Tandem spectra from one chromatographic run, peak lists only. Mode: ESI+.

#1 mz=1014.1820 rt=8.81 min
mz 415.084 abund 57
mz 416.071 abund 37
mz 431.086 abund 327
mz 432.045 abund 51
mz 502.098 abund 32
mz 518.221 abund 1000
mz 519.220 abund 335
mz 520.171 abund 167
mz 542.198 abund 66
mz 574.119 abund 35
mz 591.163 abund 44
mz 954.608 abund 23
mz 994.440 abund 23
mz 995.488 abund 36
mz 997.468 abund 33

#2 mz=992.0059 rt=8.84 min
mz 478.180 abund 583
mz 479.101 abund 360
mz 496.158 abund 1000
mz 497.072 abund 193
mz 498.346 abund 414
mz 518.204 abund 444
mz 519.081 abund 163
mz 524.952 abund 184
mz 534.096 abund 199
mz 553.015 abund 475
mz 554.217 abund 273
mz 563.054 abund 166
mz 591.255 abund 169
mz 656.231 abund 314
mz 657.193 abund 417
mz 658.135 abund 195
mz 660.234 abund 173
mz 722.295 abund 239
mz 722.772 abund 192
mz 893.272 abund 173
mz 908.179 abund 173
mz 931.116 abund 198
mz 944.483 abund 187
mz 954.251 abund 167
mz 972.362 abund 218
mz 973.419 abund 516
mz 974.303 abund 222
mz 975.429 abund 372

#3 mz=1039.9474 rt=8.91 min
mz 318.117 abund 453
mz 411.792 abund 405
mz 435.045 abund 410
mz 470.928 abund 463
mz 494.275 abund 405
mz 512.710 abund 427
mz 520.116 abund 607
mz 527.201 abund 470
mz 543.178 abund 766
mz 550.069 abund 464
mz 645.053 abund 447
mz 718.303 abund 570
mz 742.116 abund 401
mz 759.335 abund 627
mz 819.835 abund 445
mz 831.650 abund 599
mz 857.335 abund 442
mz 936.086 abund 496
mz 948.731 abund 403
mz 950.585 abund 731
mz 975.147 abund 462
mz 980.414 abund 412
mz 993.376 abund 521
mz 1004.533 abund 419
mz 1019.724 abund 634
mz 1020.376 abund 694
mz 1021.336 abund 1000
mz 1022.564 abund 542

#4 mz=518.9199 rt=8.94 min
mz 183.959 abund 203
mz 332.927 abund 24
mz 373.054 abund 50
mz 392.990 abund 43
mz 415.107 abund 391
mz 416.064 abund 27
mz 431.020 abund 1000
mz 432.026 abund 136
mz 432.167 abund 53
mz 433.053 abund 48
mz 448.928 abund 41
mz 457.960 abund 33
mz 458.963 abund 71
mz 473.210 abund 72
mz 481.116 abund 47
mz 482.897 abund 27
mz 489.584 abund 39
mz 499.866 abund 53
mz 500.294 abund 27
mz 502.221 abund 429

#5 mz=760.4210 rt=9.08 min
mz 318.080 abund 499
mz 319.053 abund 75
mz 465.093 abund 1000
mz 466.053 abund 186
mz 741.477 abund 26
mz 742.431 abund 26

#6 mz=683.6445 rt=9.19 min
mz 246.925 abund 97
mz 280.936 abund 80
mz 282.978 abund 191
mz 326.928 abund 106
mz 357.959 abund 88
mz 373.147 abund 84
mz 397.242 abund 84
mz 398.012 abund 142
mz 406.116 abund 91
mz 409.111 abund 85
mz 423.147 abund 79
mz 506.178 abund 91
mz 543.054 abund 105
mz 547.199 abund 88
mz 555.154 abund 79
mz 601.206 abund 90
mz 611.221 abund 124
mz 636.285 abund 143
mz 638.335 abund 112
mz 647.392 abund 88
mz 648.183 abund 111
mz 652.202 abund 87
mz 655.295 abund 157
mz 664.188 abund 214
mz 665.299 abund 1000
mz 666.373 abund 450
mz 667.302 abund 338
mz 669.868 abund 107

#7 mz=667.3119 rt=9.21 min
mz 246.835 abund 234
mz 248.990 abund 374
mz 257.003 abund 262
mz 267.102 abund 266
mz 269.025 abund 284
mz 286.867 abund 286
mz 317.931 abund 293
mz 387.068 abund 263
mz 397.068 abund 330
mz 399.052 abund 259
mz 401.056 abund 244
mz 408.959 abund 506
mz 411.022 abund 289
mz 427.077 abund 254
mz 439.084 abund 262
mz 567.203 abund 471
mz 597.392 abund 286
mz 613.433 abund 250
mz 616.303 abund 429
mz 619.054 abund 235
mz 630.273 abund 280
mz 647.209 abund 365
mz 648.066 abund 510
mz 648.422 abund 277
mz 649.319 abund 1000
mz 650.346 abund 276
mz 651.321 abund 297
mz 665.439 abund 531

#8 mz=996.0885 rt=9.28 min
mz 480.227 abund 667
mz 481.211 abund 153
mz 498.238 abund 1000
mz 499.213 abund 334
mz 500.239 abund 24

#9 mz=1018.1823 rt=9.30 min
mz 417.160 abund 78
mz 433.124 abund 324
mz 434.078 abund 79
mz 520.209 abund 1000
mz 521.204 abund 360
mz 522.215 abund 43

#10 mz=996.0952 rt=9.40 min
mz 480.187 abund 779
mz 481.134 abund 301
mz 498.260 abund 1000
mz 499.279 abund 476
mz 500.182 abund 79
mz 509.867 abund 93
mz 520.212 abund 311
mz 521.272 abund 93
mz 522.172 abund 127
mz 532.085 abund 77
mz 535.963 abund 92
mz 537.094 abund 213
mz 554.102 abund 304
mz 677.303 abund 81
mz 681.388 abund 74
mz 701.396 abund 71
mz 717.441 abund 76
mz 774.366 abund 80
mz 799.148 abund 80
mz 937.436 abund 136
mz 940.459 abund 75
mz 958.572 abund 90
mz 970.491 abund 74
mz 976.081 abund 103
mz 976.475 abund 226
mz 977.403 abund 224
mz 977.614 abund 110
mz 978.532 abund 292

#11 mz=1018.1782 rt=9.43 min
mz 417.118 abund 42
mz 433.089 abund 286
mz 434.155 abund 69
mz 480.127 abund 39
mz 498.241 abund 32
mz 520.225 abund 1000
mz 521.188 abund 284
mz 522.216 abund 78
mz 560.256 abund 20
mz 998.435 abund 44
mz 999.551 abund 29

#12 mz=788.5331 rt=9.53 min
mz 348.897 abund 150
mz 404.742 abund 111
mz 442.086 abund 112
mz 468.066 abund 99
mz 474.178 abund 191
mz 477.921 abund 104
mz 488.085 abund 100
mz 489.209 abund 230
mz 493.061 abund 283
mz 496.088 abund 146
mz 508.037 abund 139
mz 511.898 abund 157
mz 514.022 abund 114
mz 578.166 abund 199
mz 642.555 abund 159
mz 686.928 abund 146
mz 705.273 abund 134
mz 727.415 abund 128
mz 735.107 abund 189
mz 742.272 abund 198
mz 751.413 abund 569
mz 756.307 abund 139
mz 765.178 abund 116
mz 768.178 abund 165
mz 769.424 abund 170
mz 770.378 abund 1000
mz 771.430 abund 706
mz 772.349 abund 202

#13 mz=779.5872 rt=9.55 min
mz 317.912 abund 243
mz 439.975 abund 170
mz 456.178 abund 169
mz 485.148 abund 200
mz 498.184 abund 262
mz 501.103 abund 259
mz 517.272 abund 257
mz 533.085 abund 255
mz 553.053 abund 265
mz 565.053 abund 184
mz 583.286 abund 192
mz 596.115 abund 172
mz 613.197 abund 903
mz 614.284 abund 469
mz 678.201 abund 291
mz 680.304 abund 186
mz 690.525 abund 173
mz 694.366 abund 189
mz 697.023 abund 198
mz 732.358 abund 211
mz 735.178 abund 342
mz 743.465 abund 368
mz 747.299 abund 251
mz 760.231 abund 602
mz 761.408 abund 1000
mz 762.002 abund 267
mz 762.332 abund 484
mz 763.340 abund 525

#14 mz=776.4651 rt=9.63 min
mz 318.045 abund 619
mz 334.062 abund 918
mz 346.835 abund 292
mz 366.928 abund 381
mz 436.951 abund 438
mz 463.026 abund 847
mz 463.166 abund 337
mz 479.989 abund 274
mz 480.241 abund 437
mz 480.995 abund 338
mz 481.162 abund 332
mz 482.082 abund 561
mz 496.147 abund 302
mz 497.174 abund 457
mz 498.114 abund 704
mz 499.107 abund 327
mz 591.279 abund 540
mz 634.177 abund 290
mz 703.616 abund 408
mz 709.303 abund 353
mz 733.240 abund 637
mz 740.498 abund 363
mz 741.322 abund 285
mz 756.409 abund 782
mz 757.125 abund 451
mz 757.419 abund 1000
mz 758.398 abund 488
mz 759.455 abund 852

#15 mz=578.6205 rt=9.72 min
mz 182.040 abund 28
mz 214.970 abund 35
mz 264.110 abund 28
mz 265.125 abund 70
mz 266.138 abund 20
mz 270.097 abund 45
mz 270.959 abund 22
mz 278.084 abund 23
mz 282.129 abund 191
mz 283.058 abund 99
mz 300.142 abund 1000
mz 301.167 abund 133
mz 304.010 abund 69
mz 305.118 abund 25
mz 321.993 abund 358
mz 349.933 abund 22
mz 375.212 abund 42
mz 409.147 abund 22
mz 542.268 abund 23
mz 543.383 abund 30
mz 560.256 abund 68
mz 561.262 abund 47

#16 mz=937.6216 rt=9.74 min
mz 420.988 abund 53
mz 463.078 abund 190
mz 476.367 abund 33
mz 477.000 abund 60
mz 478.083 abund 73
mz 479.064 abund 335
mz 480.116 abund 118
mz 481.087 abund 338
mz 482.122 abund 72
mz 483.071 abund 35
mz 495.170 abund 55
mz 496.199 abund 60
mz 497.114 abund 1000
mz 498.188 abund 302
mz 523.091 abund 43
mz 658.084 abund 36
mz 681.359 abund 51
mz 699.834 abund 33
mz 783.242 abund 42
mz 821.118 abund 39
mz 875.366 abund 34
mz 902.487 abund 65
mz 904.467 abund 38
mz 917.433 abund 45
mz 918.396 abund 61
mz 919.124 abund 39
mz 919.431 abund 115
mz 920.343 abund 79

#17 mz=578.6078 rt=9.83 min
mz 181.865 abund 73
mz 185.021 abund 36
mz 185.990 abund 127
mz 203.897 abund 73
mz 231.897 abund 29
mz 236.053 abund 34
mz 265.178 abund 54
mz 266.147 abund 121
mz 270.149 abund 42
mz 282.172 abund 239
mz 283.115 abund 114
mz 300.122 abund 1000
mz 301.076 abund 258
mz 302.209 abund 26
mz 305.085 abund 48
mz 322.015 abund 460
mz 323.005 abund 46
mz 326.271 abund 41
mz 378.147 abund 34
mz 443.303 abund 33
mz 456.085 abund 34
mz 477.115 abund 38
mz 541.891 abund 32
mz 542.930 abund 122
mz 543.409 abund 30
mz 545.272 abund 41
mz 560.323 abund 57
mz 560.524 abund 46

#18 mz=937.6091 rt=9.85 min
mz 416.990 abund 108
mz 463.069 abund 1000
mz 464.076 abund 462
mz 465.059 abund 199
mz 466.042 abund 147
mz 477.048 abund 215
mz 479.003 abund 620
mz 480.054 abund 119
mz 481.056 abund 394
mz 483.143 abund 116
mz 492.936 abund 171
mz 494.045 abund 136
mz 495.067 abund 994
mz 496.105 abund 682
mz 497.123 abund 993
mz 498.066 abund 390
mz 498.966 abund 102
mz 513.136 abund 269
mz 542.096 abund 123
mz 855.286 abund 171
mz 894.366 abund 117
mz 908.644 abund 108
mz 916.172 abund 135
mz 918.242 abund 293
mz 918.354 abund 110
mz 919.229 abund 120
mz 919.526 abund 266
mz 920.504 abund 217

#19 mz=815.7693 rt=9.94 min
mz 282.897 abund 188
mz 331.836 abund 203
mz 337.334 abund 222
mz 375.091 abund 278
mz 390.929 abund 186
mz 399.835 abund 224
mz 462.981 abund 223
mz 523.126 abund 180
mz 530.017 abund 181
mz 536.311 abund 298
mz 551.156 abund 196
mz 552.096 abund 188
mz 567.104 abund 265
mz 603.147 abund 204
mz 662.619 abund 322
mz 689.232 abund 467
mz 702.334 abund 191
mz 729.352 abund 1000
mz 730.447 abund 411
mz 732.262 abund 193
mz 757.286 abund 353
mz 760.335 abund 228
mz 767.279 abund 250
mz 768.209 abund 218
mz 779.309 abund 209
mz 781.601 abund 343
mz 796.553 abund 307
mz 797.483 abund 339

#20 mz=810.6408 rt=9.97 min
mz 291.081 abund 164
mz 309.022 abund 140
mz 378.241 abund 126
mz 386.906 abund 189
mz 419.929 abund 163
mz 480.159 abund 491
mz 481.109 abund 653
mz 482.302 abund 133
mz 498.175 abund 1000
mz 498.525 abund 135
mz 499.200 abund 229
mz 500.212 abund 195
mz 578.835 abund 170
mz 608.460 abund 134
mz 639.241 abund 135
mz 685.397 abund 129
mz 729.262 abund 153
mz 747.356 abund 295
mz 752.179 abund 176
mz 755.243 abund 126
mz 767.148 abund 172
mz 781.178 abund 163
mz 781.468 abund 119
mz 791.161 abund 156
mz 791.374 abund 312
mz 792.436 abund 383
mz 793.359 abund 803
mz 794.548 abund 409

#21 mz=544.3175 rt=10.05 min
mz 157.093 abund 38
mz 163.120 abund 40
mz 169.014 abund 50
mz 174.989 abund 35
mz 186.985 abund 33
mz 195.099 abund 102
mz 198.994 abund 43
mz 201.053 abund 34
mz 211.126 abund 40
mz 214.965 abund 56
mz 242.950 abund 33
mz 251.029 abund 34
mz 253.020 abund 59
mz 263.053 abund 42
mz 266.884 abund 30
mz 269.030 abund 90
mz 283.053 abund 34
mz 286.910 abund 64
mz 329.194 abund 36
mz 376.305 abund 40
mz 377.130 abund 1000
mz 378.068 abund 187
mz 393.156 abund 224
mz 394.013 abund 45
mz 395.148 abund 87
mz 411.085 abund 130
mz 412.135 abund 32
mz 510.048 abund 37

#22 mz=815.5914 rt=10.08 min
mz 356.028 abund 221
mz 357.000 abund 123
mz 372.149 abund 259
mz 377.084 abund 250
mz 451.147 abund 116
mz 467.024 abund 132
mz 481.100 abund 159
mz 486.023 abund 177
mz 574.179 abund 139
mz 585.128 abund 126
mz 591.553 abund 171
mz 627.366 abund 143
mz 634.991 abund 126
mz 653.436 abund 241
mz 720.991 abund 149
mz 729.321 abund 149
mz 737.139 abund 162
mz 739.147 abund 203
mz 767.121 abund 244
mz 770.554 abund 287
mz 782.946 abund 141
mz 783.368 abund 125
mz 787.304 abund 177
mz 796.410 abund 302
mz 796.707 abund 137
mz 797.402 abund 1000
mz 798.307 abund 168
mz 799.515 abund 265

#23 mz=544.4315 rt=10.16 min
mz 156.883 abund 343
mz 175.028 abund 385
mz 189.086 abund 126
mz 205.178 abund 128
mz 213.928 abund 308
mz 251.223 abund 183
mz 268.976 abund 342
mz 281.084 abund 257
mz 305.147 abund 284
mz 323.053 abund 115
mz 340.084 abund 225
mz 360.209 abund 111
mz 367.053 abund 361
mz 377.141 abund 1000
mz 377.328 abund 854
mz 378.331 abund 348
mz 381.024 abund 196
mz 393.392 abund 438
mz 410.991 abund 86
mz 411.243 abund 287
mz 422.027 abund 282
mz 444.990 abund 153
mz 485.084 abund 114
mz 487.678 abund 267
mz 508.999 abund 85
mz 510.083 abund 85
mz 524.897 abund 217
mz 526.149 abund 473

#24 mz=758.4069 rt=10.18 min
mz 277.911 abund 66
mz 286.835 abund 55
mz 316.803 abund 101
mz 321.969 abund 97
mz 324.019 abund 83
mz 332.952 abund 230
mz 333.973 abund 59
mz 337.117 abund 63
mz 361.034 abund 67
mz 403.973 abund 67
mz 405.921 abund 144
mz 419.936 abund 463
mz 420.989 abund 168
mz 421.993 abund 1000
mz 422.947 abund 113
mz 434.965 abund 69
mz 480.136 abund 168
mz 501.754 abund 58
mz 678.369 abund 85
mz 680.430 abund 63
mz 722.241 abund 64
mz 738.391 abund 144
mz 738.964 abund 59
mz 739.327 abund 374
mz 740.334 abund 276
mz 741.325 abund 185
mz 741.514 abund 79
mz 742.334 abund 98

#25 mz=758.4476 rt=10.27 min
mz 248.959 abund 110
mz 296.334 abund 102
mz 309.022 abund 134
mz 324.034 abund 129
mz 324.992 abund 115
mz 332.946 abund 279
mz 334.919 abund 151
mz 405.334 abund 128
mz 405.848 abund 461
mz 408.990 abund 120
mz 410.991 abund 159
mz 421.990 abund 1000
mz 422.991 abund 147
mz 495.134 abund 129
mz 502.402 abund 123
mz 612.366 abund 123
mz 618.334 abund 139
mz 669.428 abund 104
mz 712.176 abund 255
mz 713.306 abund 157
mz 721.302 abund 113
mz 738.349 abund 117
mz 738.551 abund 120
mz 739.395 abund 584
mz 739.946 abund 172
mz 740.399 abund 414
mz 741.441 abund 720
mz 742.494 abund 110

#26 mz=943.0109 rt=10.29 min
mz 325.061 abund 21
mz 465.136 abund 77
mz 466.117 abund 34
mz 467.158 abund 1000
mz 468.135 abund 340
mz 469.103 abund 68
mz 479.131 abund 50
mz 480.121 abund 34
mz 481.049 abund 29
mz 495.136 abund 72
mz 496.152 abund 101
mz 497.099 abund 907
mz 498.113 abund 297
mz 499.107 abund 205
mz 922.364 abund 27
mz 923.568 abund 25
mz 924.482 abund 34
mz 925.571 abund 27
mz 940.561 abund 29

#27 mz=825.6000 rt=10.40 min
mz 299.991 abund 352
mz 307.037 abund 383
mz 323.085 abund 343
mz 350.058 abund 792
mz 370.991 abund 432
mz 377.167 abund 632
mz 380.304 abund 441
mz 393.047 abund 597
mz 421.053 abund 566
mz 480.113 abund 594
mz 482.236 abund 519
mz 497.102 abund 870
mz 498.112 abund 600
mz 500.218 abund 685
mz 513.056 abund 621
mz 544.113 abund 660
mz 629.293 abund 337
mz 680.368 abund 572
mz 788.272 abund 466
mz 789.367 abund 785
mz 790.529 abund 355
mz 792.384 abund 419
mz 805.989 abund 409
mz 806.443 abund 833
mz 807.464 abund 364
mz 808.482 abund 1000
mz 809.394 abund 610
mz 823.633 abund 512

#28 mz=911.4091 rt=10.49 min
mz 449.113 abund 1000
mz 450.115 abund 338
mz 451.136 abund 77
mz 467.116 abund 312
mz 468.132 abund 98
mz 483.115 abund 541
mz 484.112 abund 194

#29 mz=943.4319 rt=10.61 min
mz 423.025 abund 66
mz 437.188 abund 29
mz 465.116 abund 114
mz 466.069 abund 26
mz 467.162 abund 126
mz 468.068 abund 22
mz 479.194 abund 24
mz 480.121 abund 43
mz 481.152 abund 172
mz 482.095 abund 34
mz 483.101 abund 1000
mz 484.110 abund 198
mz 497.138 abund 128
mz 498.147 abund 37
mz 499.088 abund 105

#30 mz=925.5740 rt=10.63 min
mz 423.051 abund 52
mz 447.039 abund 34
mz 448.203 abund 25
mz 449.102 abund 57
mz 450.049 abund 29
mz 453.149 abund 38
mz 463.089 abund 225
mz 464.051 abund 57
mz 465.095 abund 492
mz 466.112 abund 98
mz 467.108 abund 160
mz 479.100 abund 188
mz 480.150 abund 105
mz 481.131 abund 346
mz 482.056 abund 98
mz 483.097 abund 1000
mz 484.105 abund 255
mz 485.158 abund 23
mz 499.139 abund 65
mz 501.147 abund 23
mz 505.104 abund 29
mz 809.087 abund 26
mz 889.437 abund 27
mz 905.364 abund 31
mz 905.709 abund 49
mz 906.530 abund 66
mz 907.400 abund 40
mz 908.495 abund 40

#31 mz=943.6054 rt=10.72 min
mz 382.054 abund 64
mz 429.178 abund 61
mz 432.149 abund 83
mz 467.096 abund 269
mz 468.121 abund 52
mz 469.148 abund 88
mz 481.099 abund 347
mz 482.130 abund 266
mz 483.089 abund 1000
mz 484.077 abund 484
mz 485.197 abund 54
mz 487.042 abund 55
mz 496.971 abund 85
mz 498.166 abund 117
mz 499.043 abund 120
mz 499.972 abund 97
mz 530.156 abund 116
mz 684.428 abund 65
mz 830.273 abund 54
mz 868.322 abund 83
mz 906.336 abund 85
mz 923.272 abund 56
mz 924.231 abund 91
mz 924.511 abund 199
mz 925.296 abund 79
mz 925.625 abund 69
mz 927.309 abund 52
mz 941.528 abund 147

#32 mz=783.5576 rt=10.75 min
mz 318.085 abund 489
mz 322.867 abund 410
mz 374.054 abund 380
mz 401.991 abund 454
mz 467.078 abund 426
mz 468.029 abund 485
mz 482.157 abund 613
mz 483.044 abund 1000
mz 484.084 abund 497
mz 501.428 abund 464
mz 595.210 abund 413
mz 608.303 abund 442
mz 625.428 abund 408
mz 635.429 abund 698
mz 700.247 abund 523
mz 702.105 abund 903
mz 722.210 abund 397
mz 723.241 abund 480
mz 724.314 abund 701
mz 725.210 abund 462
mz 748.591 abund 553
mz 752.095 abund 393
mz 753.405 abund 408
mz 755.560 abund 576
mz 764.431 abund 755
mz 765.297 abund 766
mz 765.624 abund 550
mz 766.244 abund 963

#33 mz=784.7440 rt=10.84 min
mz 290.959 abund 248
mz 309.022 abund 284
mz 322.963 abund 341
mz 362.090 abund 288
mz 429.154 abund 262
mz 444.898 abund 241
mz 461.084 abund 496
mz 463.092 abund 576
mz 470.987 abund 271
mz 474.928 abund 236
mz 487.120 abund 656
mz 502.991 abund 275
mz 533.161 abund 245
mz 605.442 abund 307
mz 608.116 abund 249
mz 612.022 abund 355
mz 665.241 abund 237
mz 687.549 abund 264
mz 702.320 abund 356
mz 703.145 abund 338
mz 710.428 abund 247
mz 739.308 abund 321
mz 747.085 abund 251
mz 747.417 abund 348
mz 748.616 abund 357
mz 766.442 abund 812
mz 767.378 abund 1000
mz 768.303 abund 427

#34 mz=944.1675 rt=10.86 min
mz 437.080 abund 33
mz 439.013 abund 35
mz 448.959 abund 40
mz 450.134 abund 76
mz 463.102 abund 59
mz 464.111 abund 34
mz 467.106 abund 102
mz 468.047 abund 81
mz 469.206 abund 58
mz 480.086 abund 67
mz 481.135 abund 256
mz 482.176 abund 245
mz 483.093 abund 1000
mz 484.112 abund 359
mz 485.241 abund 68
mz 487.037 abund 242
mz 488.040 abund 52
mz 497.138 abund 215
mz 498.185 abund 101
mz 499.164 abund 30
mz 500.202 abund 53
mz 531.131 abund 33
mz 862.298 abund 30
mz 924.587 abund 40
mz 925.032 abund 51
mz 925.464 abund 70
mz 926.540 abund 49
mz 927.512 abund 48

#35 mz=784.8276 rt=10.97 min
mz 333.022 abund 306
mz 338.994 abund 328
mz 384.949 abund 289
mz 387.209 abund 286
mz 391.208 abund 279
mz 392.030 abund 400
mz 397.085 abund 339
mz 449.036 abund 299
mz 469.146 abund 540
mz 482.987 abund 402
mz 561.116 abund 258
mz 599.428 abund 255
mz 627.398 abund 345
mz 711.335 abund 270
mz 737.353 abund 422
mz 739.536 abund 275
mz 741.414 abund 272
mz 747.390 abund 337
mz 748.418 abund 306
mz 751.399 abund 319
mz 753.375 abund 333
mz 754.223 abund 322
mz 764.073 abund 447
mz 764.960 abund 369
mz 765.436 abund 536
mz 765.626 abund 337
mz 766.340 abund 451
mz 767.350 abund 1000

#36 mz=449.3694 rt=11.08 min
mz 278.980 abund 23
mz 346.866 abund 380
mz 367.958 abund 101
mz 431.107 abund 1000
mz 432.084 abund 315
mz 434.896 abund 87

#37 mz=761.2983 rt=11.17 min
mz 334.951 abund 149
mz 372.857 abund 105
mz 400.178 abund 129
mz 413.116 abund 117
mz 449.067 abund 186
mz 450.053 abund 193
mz 464.994 abund 116
mz 495.066 abund 135
mz 498.102 abund 128
mz 516.714 abund 106
mz 547.147 abund 109
mz 599.394 abund 141
mz 678.255 abund 1000
mz 679.203 abund 410
mz 680.167 abund 385
mz 683.512 abund 116
mz 697.457 abund 137
mz 715.524 abund 119
mz 724.192 abund 141
mz 725.382 abund 112
mz 729.209 abund 123
mz 730.459 abund 102
mz 733.649 abund 170
mz 741.240 abund 292
mz 741.469 abund 103
mz 742.254 abund 229
mz 743.356 abund 481
mz 744.511 abund 121

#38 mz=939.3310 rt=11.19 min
mz 422.973 abund 111
mz 452.041 abund 203
mz 463.121 abund 117
mz 467.096 abund 170
mz 477.092 abund 129
mz 478.146 abund 304
mz 479.102 abund 1000
mz 480.161 abund 448
mz 481.117 abund 937
mz 482.226 abund 232
mz 492.122 abund 382
mz 494.171 abund 118
mz 495.199 abund 110
mz 496.111 abund 454
mz 497.167 abund 500
mz 498.151 abund 369
mz 499.153 abund 250
mz 510.165 abund 236
mz 528.149 abund 264
mz 653.362 abund 132
mz 655.302 abund 125
mz 879.537 abund 142
mz 919.623 abund 187
mz 920.377 abund 178
mz 920.674 abund 187
mz 921.408 abund 155
mz 921.670 abund 185
mz 922.498 abund 123

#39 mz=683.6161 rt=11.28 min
mz 204.951 abund 67
mz 222.961 abund 92
mz 248.977 abund 64
mz 267.011 abund 327
mz 282.950 abund 54
mz 283.992 abund 60
mz 399.065 abund 661
mz 399.898 abund 52
mz 406.035 abund 77
mz 415.147 abund 55
mz 425.108 abund 99
mz 427.969 abund 54
mz 443.111 abund 103
mz 491.178 abund 53
mz 529.146 abund 53
mz 560.273 abund 55
mz 629.228 abund 82
mz 631.358 abund 59
mz 637.295 abund 169
mz 639.334 abund 66
mz 647.327 abund 110
mz 648.306 abund 74
mz 648.599 abund 98
mz 664.246 abund 86
mz 665.276 abund 490
mz 666.571 abund 1000
mz 667.332 abund 347
mz 667.744 abund 121

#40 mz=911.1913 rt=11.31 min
mz 439.080 abund 48
mz 449.124 abund 62
mz 451.159 abund 70
mz 452.045 abund 64
mz 453.173 abund 69
mz 463.054 abund 83
mz 464.148 abund 93
mz 465.089 abund 171
mz 467.100 abund 1000
mz 468.146 abund 232
mz 469.045 abund 114
mz 471.087 abund 44
mz 481.112 abund 129
mz 482.037 abund 44
mz 482.984 abund 52
mz 501.129 abund 53
mz 620.053 abund 49
mz 629.470 abund 46
mz 653.295 abund 69
mz 827.238 abund 61
mz 866.545 abund 44
mz 877.626 abund 45
mz 891.577 abund 64
mz 892.507 abund 122
mz 892.915 abund 48
mz 893.539 abund 106
mz 894.589 abund 50
mz 909.641 abund 94

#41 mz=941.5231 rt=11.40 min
mz 325.058 abund 278
mz 326.101 abund 77
mz 404.269 abund 47
mz 467.231 abund 47
mz 478.204 abund 136
mz 479.226 abund 156
mz 479.924 abund 40
mz 480.200 abund 397
mz 480.697 abund 49
mz 481.148 abund 754
mz 482.029 abund 173
mz 482.239 abund 69
mz 482.976 abund 95
mz 492.233 abund 50
mz 496.200 abund 365
mz 496.321 abund 52
mz 497.274 abund 596
mz 498.260 abund 1000
mz 499.254 abund 400
mz 500.254 abund 83
mz 501.222 abund 66
mz 514.138 abund 134
mz 515.164 abund 57
mz 528.263 abund 78
mz 921.497 abund 54
mz 922.633 abund 53
mz 924.481 abund 49
mz 939.788 abund 65

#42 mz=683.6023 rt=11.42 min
mz 267.078 abund 44
mz 282.089 abund 87
mz 371.084 abund 33
mz 387.030 abund 46
mz 408.206 abund 41
mz 436.991 abund 42
mz 448.025 abund 32
mz 456.185 abund 56
mz 466.053 abund 35
mz 500.397 abund 43
mz 504.178 abund 29
mz 523.116 abund 31
mz 569.272 abund 44
mz 601.193 abund 34
mz 618.531 abund 29
mz 624.241 abund 30
mz 637.264 abund 44
mz 641.241 abund 32
mz 648.526 abund 66
mz 651.556 abund 34
mz 664.108 abund 33
mz 664.296 abund 41
mz 664.713 abund 46
mz 665.363 abund 144
mz 665.686 abund 35
mz 666.607 abund 1000
mz 667.612 abund 220
mz 667.853 abund 58

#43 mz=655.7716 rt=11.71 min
mz 197.061 abund 37
mz 213.011 abund 40
mz 248.976 abund 50
mz 250.090 abund 32
mz 251.047 abund 91
mz 252.034 abund 28
mz 264.992 abund 27
mz 269.028 abund 30
mz 290.990 abund 43
mz 292.068 abund 21
mz 305.080 abund 74
mz 308.971 abund 33
mz 375.135 abund 1000
mz 376.136 abund 241
mz 377.166 abund 284
mz 378.028 abund 40
mz 393.096 abund 644
mz 394.144 abund 161
mz 401.277 abund 42
mz 402.022 abund 23
mz 403.303 abund 23
mz 471.001 abund 26
mz 482.211 abund 63
mz 500.317 abund 67
mz 531.260 abund 36
mz 614.258 abund 63
mz 636.244 abund 21

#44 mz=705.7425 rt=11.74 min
mz 313.080 abund 1000
mz 314.155 abund 253
mz 322.835 abund 106
mz 367.189 abund 126
mz 378.084 abund 142
mz 412.898 abund 79
mz 425.043 abund 87
mz 448.985 abund 182
mz 453.066 abund 96
mz 465.116 abund 67
mz 522.272 abund 87
mz 534.295 abund 67
mz 587.317 abund 93
mz 588.302 abund 90
mz 600.178 abund 91
mz 601.180 abund 73
mz 625.505 abund 118
mz 627.472 abund 79
mz 630.323 abund 70
mz 632.367 abund 79
mz 645.306 abund 158
mz 646.411 abund 78
mz 647.243 abund 101
mz 669.499 abund 136
mz 686.199 abund 86
mz 687.248 abund 158
mz 687.510 abund 166
mz 688.470 abund 172

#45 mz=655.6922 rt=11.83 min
mz 195.084 abund 322
mz 257.834 abund 403
mz 314.835 abund 347
mz 339.149 abund 332
mz 347.022 abund 926
mz 371.022 abund 322
mz 375.045 abund 678
mz 377.104 abund 453
mz 393.175 abund 489
mz 398.084 abund 324
mz 404.804 abund 611
mz 419.115 abund 339
mz 442.712 abund 618
mz 474.334 abund 576
mz 485.209 abund 589
mz 521.084 abund 303
mz 524.928 abund 411
mz 530.335 abund 669
mz 569.302 abund 328
mz 571.949 abund 1000
mz 572.988 abund 649
mz 575.305 abund 562
mz 594.428 abund 457
mz 611.335 abund 324
mz 620.366 abund 786
mz 636.091 abund 692
mz 636.332 abund 413
mz 638.481 abund 623

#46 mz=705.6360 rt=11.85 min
mz 199.053 abund 301
mz 293.084 abund 489
mz 313.074 abund 618
mz 349.022 abund 321
mz 377.223 abund 308
mz 449.065 abund 274
mz 450.041 abund 901
mz 497.179 abund 280
mz 534.178 abund 375
mz 559.256 abund 355
mz 587.437 abund 444
mz 588.435 abund 471
mz 600.127 abund 315
mz 604.116 abund 352
mz 622.272 abund 261
mz 623.100 abund 462
mz 632.278 abund 378
mz 663.397 abund 286
mz 669.295 abund 274
mz 674.491 abund 284
mz 678.612 abund 330
mz 685.616 abund 270
mz 685.903 abund 262
mz 686.403 abund 1000
mz 687.285 abund 692
mz 688.463 abund 505
mz 689.296 abund 299
mz 693.741 abund 299

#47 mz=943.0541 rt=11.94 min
mz 371.973 abund 40
mz 412.103 abund 50
mz 467.118 abund 26
mz 476.231 abund 35
mz 478.157 abund 66
mz 479.182 abund 51
mz 480.245 abund 558
mz 481.187 abund 445
mz 482.225 abund 169
mz 483.138 abund 328
mz 484.093 abund 59
mz 485.123 abund 24
mz 494.236 abund 85
mz 495.164 abund 48
mz 496.185 abund 131
mz 497.198 abund 91
mz 498.243 abund 1000
mz 499.233 abund 656
mz 500.168 abund 92
mz 500.311 abund 30
mz 512.211 abund 147
mz 513.222 abund 93
mz 514.176 abund 25
mz 528.165 abund 25
mz 530.224 abund 112
mz 923.617 abund 60
mz 925.519 abund 29
mz 940.772 abund 36

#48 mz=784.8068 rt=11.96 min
mz 232.959 abund 384
mz 306.866 abund 422
mz 352.026 abund 465
mz 419.397 abund 579
mz 447.022 abund 563
mz 498.241 abund 546
mz 500.234 abund 425
mz 509.116 abund 566
mz 539.212 abund 428
mz 585.169 abund 395
mz 614.202 abund 689
mz 620.512 abund 377
mz 662.303 abund 383
mz 686.350 abund 389
mz 697.238 abund 452
mz 702.202 abund 987
mz 703.154 abund 1000
mz 738.249 abund 442
mz 739.305 abund 437
mz 747.338 abund 564
mz 748.386 abund 510
mz 748.614 abund 391
mz 749.448 abund 688
mz 765.423 abund 611
mz 766.354 abund 749
mz 766.553 abund 921
mz 767.540 abund 644
mz 768.356 abund 597

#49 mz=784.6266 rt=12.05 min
mz 344.866 abund 681
mz 393.103 abund 646
mz 415.897 abund 651
mz 436.213 abund 654
mz 461.122 abund 615
mz 501.084 abund 600
mz 511.183 abund 809
mz 527.234 abund 528
mz 611.397 abund 399
mz 622.542 abund 396
mz 623.811 abund 617
mz 630.428 abund 417
mz 635.897 abund 478
mz 638.303 abund 562
mz 667.356 abund 869
mz 684.398 abund 413
mz 699.357 abund 414
mz 703.296 abund 589
mz 708.273 abund 406
mz 737.308 abund 497
mz 739.460 abund 641
mz 742.369 abund 999
mz 758.528 abund 586
mz 764.933 abund 754
mz 765.530 abund 501
mz 766.329 abund 1000
mz 767.517 abund 535
mz 774.492 abund 654

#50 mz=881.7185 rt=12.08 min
mz 323.110 abund 227
mz 376.931 abund 152
mz 379.084 abund 117
mz 437.088 abund 111
mz 449.099 abund 473
mz 449.928 abund 316
mz 450.109 abund 125
mz 451.201 abund 313
mz 452.156 abund 246
mz 453.087 abund 1000
mz 453.257 abund 192
mz 454.071 abund 199
mz 455.183 abund 184
mz 495.172 abund 119
mz 506.431 abund 138
mz 525.279 abund 124
mz 599.330 abund 316
mz 627.353 abund 117
mz 758.835 abund 133
mz 771.179 abund 109
mz 798.465 abund 131
mz 838.443 abund 168
mz 862.447 abund 349
mz 863.299 abund 117
mz 863.702 abund 642
mz 864.493 abund 234
mz 864.697 abund 142
mz 879.717 abund 698

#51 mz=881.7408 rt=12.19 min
mz 340.098 abund 186
mz 354.991 abund 236
mz 435.130 abund 237
mz 453.112 abund 838
mz 454.203 abund 276
mz 469.134 abund 453
mz 471.176 abund 167
mz 483.023 abund 168
mz 510.231 abund 268
mz 525.377 abund 196
mz 597.485 abund 303
mz 599.515 abund 475
mz 605.210 abund 257
mz 625.509 abund 184
mz 638.837 abund 262
mz 765.210 abund 178
mz 767.318 abund 178
mz 798.474 abund 206
mz 799.613 abund 250
mz 835.516 abund 201
mz 839.550 abund 178
mz 845.581 abund 325
mz 862.584 abund 537
mz 863.814 abund 375
mz 864.395 abund 363
mz 864.710 abund 311
mz 879.547 abund 1000
mz 879.698 abund 190

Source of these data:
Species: Fungi
Acquired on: amaZon X
Preparation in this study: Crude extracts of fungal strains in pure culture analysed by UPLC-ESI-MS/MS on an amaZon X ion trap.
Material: crude extract of pure fungal culture
Method: UPLC-ESI-MS/MS, amaZon X
Setting: root endosphere isolate
Dataset: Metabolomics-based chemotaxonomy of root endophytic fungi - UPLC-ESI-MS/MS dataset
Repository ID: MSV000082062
